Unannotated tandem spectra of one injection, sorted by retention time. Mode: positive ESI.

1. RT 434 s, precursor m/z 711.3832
-----
(708.455 999)
(708.963 611)
(709.462 530)
(642.436 147)
(413.260 144)
(226.953 103)
(519.339 103)
(494.315 98)
(613.183 92)
(211.154 90)
(709.395 87)
(709.839 84)
(158.977 79)
(453.188 79)
(627.192 77)
(227.962 76)
(388.841 76)
(615.905 76)
(642.918 76)
(201.951 69)
(215.125 69)
(325.158 69)
(490.070 69)
(495.275 69)
(352.907 68)
(385.226 68)
(510.856 68)
(562.372 68)
-----

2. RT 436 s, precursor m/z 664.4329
-----
(664.429 999)
(662.465 120)
(662.526 63)
(629.416 54)
(475.301 51)
(449.285 42)
(450.290 42)
(158.965 40)
(628.911 37)
(226.950 35)
(520.483 33)
(661.965 32)
(628.403 31)
(277.180 28)
(498.904 28)
(662.756 27)
(476.299 26)
(177.111 25)
(582.689 25)
(431.915 24)
(655.987 24)
(650.291 24)
(365.252 23)
(528.798 21)
(550.296 21)
(662.056 21)
(363.930 21)
(552.848 21)
-----

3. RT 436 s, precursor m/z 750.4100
-----
(709.381 999)
(711.379 506)
(710.383 478)
(712.381 204)
(713.381 66)
(693.346 58)
(694.344 36)
(653.314 34)
(747.536 25)
(664.942 24)
(329.239 23)
-----

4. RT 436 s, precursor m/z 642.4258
-----
(642.422 999)
(640.440 122)
(639.949 95)
(606.887 61)
(639.418 46)
(630.001 45)
(577.393 44)
(283.269 41)
(606.405 40)
(639.504 38)
(270.261 38)
(631.436 38)
(163.149 37)
(639.468 37)
(129.072 35)
(491.465 35)
(158.965 35)
(193.089 34)
(156.944 33)
(211.782 33)
(372.170 33)
(624.389 33)
(583.352 33)
(607.395 33)
(369.199 31)
(389.173 31)
(600.988 31)
(603.415 31)
-----

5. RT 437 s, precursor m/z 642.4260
-----
(642.423 999)
(640.439 94)
(639.947 63)
(226.944 28)
(639.408 28)
(639.746 25)
(631.929 25)
(639.351 20)
(596.931 20)
(632.436 18)
(640.866 17)
(620.760 17)
(340.327 17)
(510.870 17)
(541.995 16)
(480.309 16)
(606.898 16)
(252.868 15)
(504.877 15)
(600.364 15)
(612.404 15)
(516.312 14)
(589.120 14)
(640.593 14)
(361.243 14)
(482.300 14)
(506.761 14)
(640.084 14)
-----

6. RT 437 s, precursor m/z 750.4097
-----
(709.379 999)
(711.378 593)
(710.379 574)
(712.384 253)
(694.355 52)
(693.348 46)
(695.349 42)
(713.386 32)
(686.470 28)
(750.405 27)
(226.951 25)
(746.862 25)
(747.426 21)
(631.417 21)
(748.566 21)
-----

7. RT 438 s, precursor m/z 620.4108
-----
(620.408 999)
(618.430 55)
(405.264 44)
(617.423 27)
(609.418 25)
(431.278 24)
(585.376 22)
(406.258 21)
(226.948 21)
(432.287 20)
(340.357 19)
(549.457 19)
(617.465 17)
(216.919 16)
(220.175 15)
(571.366 15)
(420.895 15)
(617.538 15)
(617.765 15)
(137.942 14)
(483.309 14)
(548.417 14)
(178.119 14)
(413.267 14)
(413.319 14)
(232.127 13)
(494.301 13)
(533.339 13)
-----

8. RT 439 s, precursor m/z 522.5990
-----
(522.597 999)
(520.470 367)
(519.336 67)
(270.313 43)
(520.578 38)
(413.270 34)
(520.342 32)
(184.886 30)
(520.812 23)
(507.538 22)
(519.823 21)
(216.998 21)
(497.305 20)
(223.102 19)
(389.845 19)
(459.903 19)
(517.045 19)
(520.399 19)
(520.644 19)
(385.188 19)
(229.216 18)
(388.860 18)
(474.185 18)
(287.325 18)
(414.275 18)
(457.835 18)
(520.168 18)
(321.858 17)
-----

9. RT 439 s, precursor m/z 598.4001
-----
(598.399 999)
(226.949 109)
(595.919 77)
(596.409 53)
(595.352 50)
(430.916 46)
(329.238 45)
(596.623 42)
(133.087 34)
(588.401 33)
(596.723 33)
(596.874 30)
(424.786 29)
(587.917 29)
(177.111 27)
(207.100 27)
(531.961 27)
(221.142 26)
(358.843 26)
(162.119 26)
(529.994 26)
(563.360 26)
(564.253 25)
(216.142 25)
(301.211 25)
(577.060 25)
(388.852 24)
(560.026 24)
-----

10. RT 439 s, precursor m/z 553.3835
-----
(553.382 999)
(551.635 73)
(550.631 71)
(551.499 67)
(420.888 66)
(169.033 63)
(550.716 63)
(518.334 62)
(529.660 62)
(532.039 62)
(511.394 57)
(544.788 54)
(520.962 53)
(352.904 49)
(226.954 47)
(464.536 47)
(353.809 46)
(501.539 46)
(158.967 45)
(351.216 45)
(418.294 45)
(510.436 45)
(414.291 44)
(518.381 44)
(551.305 44)
(311.279 42)
(458.193 42)
(121.893 40)
-----

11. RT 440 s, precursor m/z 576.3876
-----
(576.385 999)
(573.399 69)
(574.416 58)
(442.869 55)
(565.399 50)
(226.953 45)
(480.306 43)
(439.253 39)
(310.840 37)
(573.363 35)
(413.275 32)
(574.249 32)
(424.318 31)
(540.862 30)
(184.880 29)
(510.321 29)
(306.893 29)
(430.239 29)
(442.108 29)
(543.707 29)
(177.111 28)
(544.376 28)
(284.295 27)
(439.735 27)
(240.907 27)
(332.857 27)
(390.341 27)
(417.331 27)
-----

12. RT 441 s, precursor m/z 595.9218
-----
(562.376 999)
(595.924 703)
(524.828 548)
(575.389 533)
(526.286 503)
(574.024 474)
(592.487 474)
(593.522 466)
(502.882 451)
(320.870 444)
(455.332 437)
(593.486 414)
(134.094 385)
(252.879 378)
(151.153 370)
(254.134 370)
(166.083 363)
(481.288 363)
(587.918 363)
(158.965 355)
(282.143 355)
(563.355 355)
(105.003 348)
(283.265 348)
(457.846 348)
(467.307 348)
(577.601 348)
(587.392 348)
-----

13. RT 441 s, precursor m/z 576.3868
-----
(576.385 999)
(573.906 57)
(573.405 26)
(226.953 23)
(574.415 22)
(574.015 22)
(507.141 22)
(371.167 20)
(358.282 19)
(540.353 19)
(553.359 19)
(565.398 18)
(254.145 17)
(221.135 13)
(439.145 13)
(554.338 13)
(461.783 12)
(256.270 12)
(439.248 12)
(421.275 12)
(442.863 12)
(524.015 11)
(276.153 11)
(540.857 11)
(574.677 11)
(390.347 11)
(509.656 11)
(512.133 11)
-----

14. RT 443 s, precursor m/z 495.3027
-----
(495.301 999)
(226.952 116)
(493.555 18)
(362.931 15)
(493.321 14)
(158.965 13)
(242.279 12)
(294.943 12)
(431.977 11)
(335.151 11)
(480.484 11)
(214.181 10)
(314.870 10)
(341.208 10)
(417.249 10)
(439.508 10)
(493.357 10)
(247.055 10)
(469.253 10)
(384.992 10)
(139.148 10)
(243.253 10)
(352.108 10)
(489.820 10)
(244.070 9)
(306.264 9)
(205.214 9)
(471.792 9)
-----

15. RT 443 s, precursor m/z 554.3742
-----
(554.371 999)
(552.391 55)
(551.893 42)
(551.351 41)
(543.383 33)
(552.494 33)
(268.296 31)
(432.792 30)
(551.025 29)
(232.120 28)
(267.049 28)
(166.091 27)
(352.906 26)
(367.351 24)
(518.331 24)
(552.337 23)
(455.717 23)
(543.875 23)
(265.957 22)
(523.317 22)
(544.375 22)
(415.312 21)
(551.492 21)
(520.331 20)
(226.947 20)
(341.204 20)
(347.163 20)
(544.885 20)
-----

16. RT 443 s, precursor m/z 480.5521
-----
(480.549 999)
(413.266 286)
(216.919 78)
(242.291 72)
(348.049 66)
(377.234 66)
(477.357 66)
(371.164 63)
(441.162 63)
(184.882 61)
(257.223 61)
(303.307 60)
(171.005 59)
(252.869 59)
(349.264 56)
(186.012 55)
(313.258 55)
(97.101 53)
(197.225 53)
(243.955 53)
(414.276 53)
(448.431 53)
(415.264 51)
(478.441 51)
(331.333 49)
(222.906 48)
(254.282 48)
(345.108 48)
-----

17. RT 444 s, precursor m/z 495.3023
-----
(495.300 999)
(226.951 117)
(362.930 39)
(492.544 20)
(493.309 19)
(158.962 16)
(425.126 15)
(481.265 14)
(210.123 14)
(446.360 13)
(457.141 13)
(242.284 13)
(413.269 12)
(244.851 12)
(412.017 12)
(188.103 12)
(420.356 12)
(493.236 12)
(90.976 12)
(326.878 12)
(493.562 12)
(416.720 11)
(493.411 11)
(288.923 11)
(436.809 11)
(485.294 11)
(360.918 11)
(390.804 11)
-----

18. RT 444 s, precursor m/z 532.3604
-----
(532.360 999)
(495.299 328)
(529.364 89)
(465.216 69)
(529.270 57)
(226.957 56)
(530.372 50)
(521.871 41)
(281.950 37)
(447.774 37)
(522.374 36)
(378.205 36)
(512.358 36)
(146.123 35)
(485.110 34)
(529.316 34)
(143.132 33)
(395.733 33)
(529.886 33)
(201.980 32)
(235.978 31)
(270.324 31)
(499.383 31)
(521.352 31)
(145.100 30)
(165.082 30)
(274.146 30)
(456.750 30)
-----

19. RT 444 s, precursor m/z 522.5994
-----
(522.598 999)
(520.468 154)
(388.856 51)
(270.314 50)
(320.861 45)
(519.434 38)
(185.893 37)
(453.299 36)
(518.245 35)
(272.327 32)
(252.873 30)
(520.338 29)
(216.924 28)
(519.558 27)
(131.072 27)
(519.836 27)
(128.950 26)
(407.839 26)
(182.891 26)
(387.280 26)
(402.304 26)
(245.063 25)
(520.573 25)
(158.970 24)
(490.313 24)
(375.169 23)
(455.836 23)
(475.303 23)
-----

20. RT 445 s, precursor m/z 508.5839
-----
(508.579 999)
(499.859 176)
(226.945 171)
(506.463 165)
(306.892 159)
(371.161 154)
(499.350 154)
(413.263 125)
(232.123 106)
(505.418 104)
(465.085 89)
(166.085 87)
(397.255 87)
(207.140 85)
(257.305 85)
(357.128 85)
(463.721 85)
(298.159 83)
(370.830 83)
(438.941 83)
(310.836 82)
(373.156 82)
(385.371 80)
(284.301 78)
(184.888 76)
(301.971 76)
(465.321 76)
(481.252 76)
-----

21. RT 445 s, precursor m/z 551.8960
-----
(548.344 999)
(518.335 944)
(548.858 879)
(543.871 790)
(214.152 714)
(413.268 637)
(518.417 637)
(313.180 615)
(416.879 604)
(544.876 582)
(520.344 571)
(529.655 560)
(226.952 527)
(417.732 527)
(549.923 527)
(518.856 516)
(133.086 505)
(415.271 505)
(529.320 505)
(158.098 494)
(473.445 494)
(547.490 494)
(128.111 483)
(358.281 483)
(526.367 483)
(529.971 483)
-----

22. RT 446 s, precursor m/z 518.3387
-----
(518.338 999)
(158.962 382)
(516.398 382)
(515.382 322)
(298.158 311)
(188.100 273)
(269.131 273)
(491.393 273)
(243.939 268)
(514.987 268)
(218.063 251)
(515.778 229)
(334.969 224)
(395.230 224)
(311.299 218)
(454.973 218)
(515.462 218)
(476.400 213)
(515.520 213)
(516.461 213)
(369.134 202)
(488.323 202)
(183.063 197)
(226.956 197)
(252.881 197)
(392.328 197)
(481.496 197)
(413.274 191)
-----

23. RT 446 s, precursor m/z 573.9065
-----
(540.362 999)
(565.901 760)
(361.240 567)
(390.329 567)
(472.447 507)
(226.953 470)
(571.317 462)
(542.504 395)
(437.245 388)
(566.386 380)
(298.175 373)
(529.668 373)
(232.906 365)
(571.364 365)
(332.998 358)
(352.795 358)
(492.434 358)
(173.173 328)
(269.915 328)
(514.405 328)
(570.438 328)
(297.259 320)
(369.142 320)
(506.463 320)
(177.113 313)
(570.358 313)
(179.142 306)
(506.300 306)
-----

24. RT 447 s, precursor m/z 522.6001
-----
(522.597 999)
(520.470 134)
(488.324 61)
(388.843 59)
(144.073 49)
(184.889 44)
(520.561 39)
(260.080 37)
(241.110 36)
(283.171 36)
(182.899 35)
(298.289 35)
(486.289 35)
(204.863 34)
(455.198 33)
(520.339 33)
(456.840 32)
(475.267 32)
(520.838 32)
(252.888 32)
(519.830 32)
(181.044 30)
(185.885 30)
(299.744 30)
(320.856 30)
(416.699 30)
(464.505 30)
(479.393 29)
-----

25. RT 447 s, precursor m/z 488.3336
-----
(488.332 999)
(486.298 59)
(226.953 58)
(315.739 52)
(172.117 50)
(357.738 50)
(486.503 50)
(447.365 48)
(188.102 44)
(208.074 44)
(485.348 44)
(254.139 44)
(407.324 44)
(465.303 44)
(477.839 43)
(312.068 41)
(473.327 39)
(407.176 38)
(453.451 38)
(160.075 36)
(485.414 36)
(255.155 35)
(262.760 34)
(294.958 34)
(485.986 34)
(486.438 34)
(354.891 33)
(413.266 33)
-----

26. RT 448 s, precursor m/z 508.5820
-----
(508.580 999)
(144.081 208)
(216.139 135)
(413.265 117)
(372.159 109)
(210.117 104)
(474.322 96)
(386.880 94)
(166.093 91)
(254.148 89)
(484.128 88)
(485.280 88)
(164.949 86)
(414.266 86)
(188.100 84)
(404.158 84)
(505.353 84)
(505.780 83)
(499.352 81)
(294.934 79)
(373.713 79)
(499.861 78)
(213.884 73)
(233.088 73)
(241.135 73)
(254.288 73)
(439.151 73)
(232.093 71)
-----

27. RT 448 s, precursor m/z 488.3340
-----
(488.330 999)
(226.950 91)
(177.113 56)
(218.089 34)
(413.269 34)
(375.245 30)
(477.847 30)
(473.321 29)
(486.350 29)
(254.148 28)
(314.728 27)
(466.312 27)
(486.419 27)
(128.968 26)
(351.692 26)
(297.320 26)
(478.365 26)
(477.346 25)
(399.168 24)
(451.021 24)
(485.115 24)
(485.296 24)
(452.311 23)
(486.518 23)
(362.928 23)
(485.793 23)
(321.232 22)
(353.113 22)
-----

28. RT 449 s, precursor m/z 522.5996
-----
(522.595 999)
(520.468 100)
(184.890 87)
(270.314 78)
(520.585 40)
(433.172 33)
(501.983 32)
(164.124 31)
(489.325 29)
(271.315 28)
(320.886 28)
(497.326 28)
(488.335 28)
(519.348 28)
(227.261 27)
(294.243 26)
(520.838 26)
(347.291 25)
(456.849 25)
(519.849 25)
(520.747 25)
(270.886 25)
(158.962 24)
(188.099 24)
(428.303 24)
(488.828 24)
(503.330 24)
(520.316 24)
-----

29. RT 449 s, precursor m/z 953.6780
-----
(953.670 999)
(226.955 228)
(430.911 149)
(524.828 80)
(919.810 80)
(362.928 77)
(472.897 75)
(510.867 75)
(640.749 75)
(411.915 74)
(507.132 72)
(117.090 70)
(374.926 70)
(796.952 70)
(867.290 70)
(907.899 70)
(191.031 69)
(563.491 69)
(158.967 67)
(429.865 67)
(540.878 67)
(629.421 67)
(774.844 67)
(722.761 65)
(748.543 65)
(390.839 64)
(400.983 64)
(420.877 62)
-----

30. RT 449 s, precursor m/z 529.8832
-----
(226.952 999)
(294.940 893)
(527.336 740)
(389.946 729)
(521.863 729)
(124.082 705)
(159.947 670)
(465.230 658)
(527.385 658)
(496.336 623)
(90.972 599)
(490.343 588)
(497.343 588)
(476.482 552)
(526.348 552)
(453.870 540)
(402.287 529)
(395.735 517)
(481.251 517)
(518.882 517)
(526.813 505)
(129.987 494)
(343.224 494)
(216.145 482)
(380.728 482)
(521.363 482)
(317.211 470)
(424.818 470)
-----

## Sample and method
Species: Cyanobacteria
Instrument: maXis
Preparation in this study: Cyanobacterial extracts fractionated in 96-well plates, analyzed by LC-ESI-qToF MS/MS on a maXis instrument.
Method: LC-ESI-qToF MS/MS, maXis
Project: Cyanobacteria
